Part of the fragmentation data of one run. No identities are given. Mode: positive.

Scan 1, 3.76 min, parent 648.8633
strong (>30%): 645.884 646.390 648.865
medium (5-30%): 89.057 122.060 133.085 144.075 166.090 170.897 177.113 232.146 483.301 554.670 637.373 637.876 638.372 645.345 646.887

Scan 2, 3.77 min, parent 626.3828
strong (>30%): 623.033 624.035
medium (5-30%): 89.059 133.086 155.098 177.113 199.126 221.139 265.166 615.864 624.369
weak (<5%): 87.041 247.928 265.942 329.949 541.011 615.356 623.882

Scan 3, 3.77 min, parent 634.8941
strong (>30%): 133.083 177.110 221.136
medium (5-30%): 80.053 89.058 115.074 134.085 166.083 188.103 199.109 232.127 243.163 265.167 339.658 575.241 624.311 631.875 633.336

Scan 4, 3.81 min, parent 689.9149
strong (>30%): 89.059 133.086 687.432 687.935 689.908
medium (5-30%): 115.074 166.086 177.113 199.123 221.146 232.128 361.743 382.815 600.678 678.920 679.909 681.395 686.586

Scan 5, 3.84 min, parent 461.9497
strong (>30%): 89.059 133.085 155.099 177.111 221.142
medium (5-30%): 87.042 90.060 102.068 107.851 111.069 142.094 144.073 146.094 168.109 178.114 185.126 327.178 379.107

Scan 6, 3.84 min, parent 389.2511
strong (>30%): 389.251
medium (5-30%): 329.101 387.230
weak (<5%): 131.095 151.119 166.083 184.056 213.043 220.094 220.903 232.849 234.087 271.935 279.793 349.006 360.147 387.150 387.657

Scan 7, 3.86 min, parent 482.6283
strong (>30%): 89.061 133.086 177.110
medium (5-30%): 80.053 124.079 144.074 146.093 155.098 166.087 168.106 185.117 188.099 199.124 210.114 221.138 254.100 358.186 476.301

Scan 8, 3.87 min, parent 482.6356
strong (>30%): 133.087 177.112 221.137
medium (5-30%): 89.062 90.063 102.066 108.016 124.081 144.077 155.099 166.089 177.093 215.126 232.127 254.144 256.163 259.118 438.249

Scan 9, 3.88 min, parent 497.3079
strong (>30%): 89.058 102.067 124.077 133.084 155.098 177.109 199.123 221.138 243.154
medium (5-30%): 144.076 146.098 166.092 175.102 188.103 190.120 210.118 215.124 235.118

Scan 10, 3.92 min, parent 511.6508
strong (>30%): 89.060 124.079 133.085 177.111 215.127 221.136
medium (5-30%): 102.063 103.040 111.072 166.089 175.092 199.124 210.116 259.153 287.161 326.057 479.279 497.298

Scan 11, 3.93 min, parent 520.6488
strong (>30%): 89.058 124.079 133.084 155.099 177.111 221.136
medium (5-30%): 131.069 144.076 146.094 164.102 166.086 168.106 199.122 210.116 239.148 243.151 301.843 518.937

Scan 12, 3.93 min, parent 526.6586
strong (>30%): 89.058 124.079 133.084 177.111 215.126
medium (5-30%): 144.075 155.097 161.114 166.091 188.105 210.113 221.145 230.150 232.123 243.151 287.166 309.197 516.315

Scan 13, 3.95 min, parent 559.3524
strong (>30%): 215.127
medium (5-30%): 89.059 159.118 177.112 197.115 216.129 259.157 298.164 303.185 523.313 540.607 541.326 557.315
weak (<5%): 347.203 435.255 453.170 479.265 542.306

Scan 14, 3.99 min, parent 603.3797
strong (>30%): 215.128
medium (5-30%): 89.056 133.085 197.117 216.132 221.140 259.158 303.176 329.200 347.205 435.252 567.341 585.354 603.381
weak (<5%): 125.096 177.107 272.826 587.355

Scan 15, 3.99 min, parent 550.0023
strong (>30%): 89.057 133.084 177.108 199.123
medium (5-30%): 155.102 168.116 175.088 177.063 181.013 222.143 239.160 243.157 257.074 289.043 309.132 353.227 415.270 431.927

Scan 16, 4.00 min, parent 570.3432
strong (>30%): 89.059 124.080 133.082 177.110
medium (5-30%): 80.055 149.094 165.081 166.084 178.115 188.103 191.124 215.134 232.112 265.171 269.152 271.183 539.810 564.989

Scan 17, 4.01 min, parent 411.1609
strong (>30%): 411.163
medium (5-30%): 102.069 123.082 131.082 183.025 199.127 200.130 221.115 222.160 231.057 287.004 323.949 328.833 346.415 351.143 352.134 388.019 389.231

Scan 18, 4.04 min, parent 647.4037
strong (>30%): 215.126 259.156 647.403
medium (5-30%): 125.094 133.085 134.089 158.913 177.111 197.115 216.130 241.141 303.181 347.206 391.229 611.360 612.359 629.369 644.015

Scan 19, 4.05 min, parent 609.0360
strong (>30%): 89.059 133.085 177.109 221.134
medium (5-30%): 124.079 155.095 168.099 199.125 243.149 245.145 271.170 335.214 369.128 399.055 419.037 441.265 521.267 606.668

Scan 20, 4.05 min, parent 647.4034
strong (>30%): 215.128
medium (5-30%): 133.085 177.108 185.080 205.040 228.061 285.129 329.984 339.194 347.219 370.031 391.221 479.305 617.037 629.411 644.012 644.337 647.403

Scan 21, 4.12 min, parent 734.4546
strong (>30%): 215.127 734.460
medium (5-30%): 89.060 133.083 241.142 259.155 282.189 296.193 347.221 399.261 411.932 471.162 581.057 611.332 636.416 687.055 717.437 727.356

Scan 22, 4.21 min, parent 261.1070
strong (>30%): 261.109
medium (5-30%): 90.976 123.045 124.086 133.097 141.011 175.150 189.887 193.910 229.146 244.146 249.121 259.118

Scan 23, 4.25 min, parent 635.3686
strong (>30%): 133.085 635.365
medium (5-30%): 118.082 119.090 137.027 196.064 269.137 291.059 340.148 386.220 395.117 411.124 450.171 586.133 618.444 625.841 632.357 632.421

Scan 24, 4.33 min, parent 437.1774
strong (>30%): 437.181
medium (5-30%): 119.084 161.102 232.909 235.129 317.141 377.158
weak (<5%): 87.039 141.071 160.089 175.105 181.119 201.125 227.198 378.132 379.172 393.007 435.235

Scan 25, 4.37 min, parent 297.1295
strong (>30%): 297.133
medium (5-30%): 95.084 215.129 235.132 237.108 276.757 295.150
weak (<5%): 85.097 119.083 147.942 238.119 244.087 256.034 257.243 260.068 273.082 279.160 283.181

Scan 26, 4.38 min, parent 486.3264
strong (>30%): 143.105 469.297
medium (5-30%): 133.079 144.108 199.120 229.148 251.155 265.083 423.194 433.202 486.324
weak (<5%): 115.999 131.053 161.004 178.048 178.112 201.131 434.024

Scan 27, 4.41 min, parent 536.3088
strong (>30%): 536.313
medium (5-30%): 89.059 115.047 134.083 144.076 145.107 159.076 161.004 259.121 282.894 283.149 284.202 346.164 355.139 437.232 480.307 534.187 534.276

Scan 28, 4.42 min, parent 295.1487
strong (>30%): 295.147
medium (5-30%): 83.085 106.032 107.083 120.073 153.125 177.107 193.050 197.013 212.825 213.150 228.801 235.131 250.147 256.263 271.139 271.914 293.108

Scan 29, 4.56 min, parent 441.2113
strong (>30%): 439.192
medium (5-30%): 79.053 136.005 143.080 162.011 193.059 195.128 200.118 211.111 316.881 319.156 320.161 321.174 323.181 379.176 381.182 416.216 438.428

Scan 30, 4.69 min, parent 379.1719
strong (>30%): 177.127 237.151 319.156 379.169
medium (5-30%): 93.068 121.100 131.081 137.086 176.043 238.146 270.147 301.164 301.194 320.155 321.160 361.126
weak (<5%): 231.132 242.147

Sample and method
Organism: Homo sapiens
Acquired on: maXis
Preparation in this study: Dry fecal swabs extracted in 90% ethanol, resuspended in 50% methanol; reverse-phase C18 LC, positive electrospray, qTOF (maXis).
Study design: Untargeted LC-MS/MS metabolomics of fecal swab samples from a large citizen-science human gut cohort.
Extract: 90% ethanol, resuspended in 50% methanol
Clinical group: unhealthy (not otherwise specified)
Material: feces
Study: AmericanGut3K dataset
